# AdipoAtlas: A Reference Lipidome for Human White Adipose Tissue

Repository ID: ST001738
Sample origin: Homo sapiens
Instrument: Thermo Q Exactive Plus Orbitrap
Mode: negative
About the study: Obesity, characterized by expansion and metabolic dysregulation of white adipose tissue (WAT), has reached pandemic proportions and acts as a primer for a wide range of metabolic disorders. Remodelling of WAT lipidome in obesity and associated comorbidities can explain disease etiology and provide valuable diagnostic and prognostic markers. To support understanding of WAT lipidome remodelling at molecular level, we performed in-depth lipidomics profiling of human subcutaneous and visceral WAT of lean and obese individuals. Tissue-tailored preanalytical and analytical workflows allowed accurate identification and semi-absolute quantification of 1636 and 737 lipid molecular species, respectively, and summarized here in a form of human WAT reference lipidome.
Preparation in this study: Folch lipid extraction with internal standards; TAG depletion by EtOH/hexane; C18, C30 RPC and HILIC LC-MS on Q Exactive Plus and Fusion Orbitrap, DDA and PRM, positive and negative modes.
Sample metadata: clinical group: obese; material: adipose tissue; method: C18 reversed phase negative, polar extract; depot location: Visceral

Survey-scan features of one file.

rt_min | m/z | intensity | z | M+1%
1.14 | 352.057 | 4.1e4 | - | -
1.14 | 111.045 | 4.1e4 | - | -
1.14 | 802.816 | 4.0e4 | - | -
1.14 | 306.879 | 4.0e4 | - | -
1.14 | 452.849 | 3.8e4 | - | -
1.15 | 185.082 | 2.7e5 | - | -
1.15 | 215.092 | 1.6e5 | - | -
1.15 | 236.078 | 1.6e5 | - | -
1.15 | 197.082 | 8.0e4 | - | -
1.15 | 172.098 | 6.4e4 | - | -
1.15 | 124.040 | 5.2e4 | - | -
1.15 | 284.954 | 3.7e4 | - | -
1.16 | 121.029 | 1.0e6 | 1 | 9
1.16 | 117.056 | 3.2e5 | - | -
1.16 | 171.066 | 1.6e5 | - | -
1.16 | 137.024 | 1.2e5 | - | -
1.16 | 135.045 | 9.1e4 | - | -
1.16 | 392.895 | 4.4e4 | - | -
1.16 | 247.119 | 3.8e4 | - | -
1.17 | 245.139 | 4.7e5 | - | -
1.17 | 143.071 | 2.6e5 | - | -
1.17 | 199.097 | 2.3e5 | 1 | 13
1.17 | 151.051 | 1.3e5 | - | -
1.17 | 582.881 | 9.5e4 | - | -
1.17 | 188.111 | 9.3e4 | - | -
1.17 | 180.016 | 9.1e4 | - | -
1.17 | 666.841 | 8.0e4 | - | -
1.17 | 227.093 | 6.7e4 | - | -
1.17 | 332.219 | 6.5e4 | - | -
1.17 | 179.071 | 5.8e4 | - | -
1.17 | 125.061 | 4.5e4 | - | -
1.17 | 127.076 | 4.0e4 | - | -
1.17 | 388.996 | 7.8e5 | 1 | 15
1.17 | 394.890 | 6.0e5 | 1 | 7
1.17 | 325.059 | 3.4e5 | 1 | 15
1.17 | 175.097 | 2.5e5 | 1 | 11
1.17 | 198.041 | 1.4e5 | - | -
1.17 | 514.893 | 1.4e5 | - | -
1.17 | 270.961 | 1.2e5 | - | -
1.17 | 598.853 | 1.2e5 | - | -
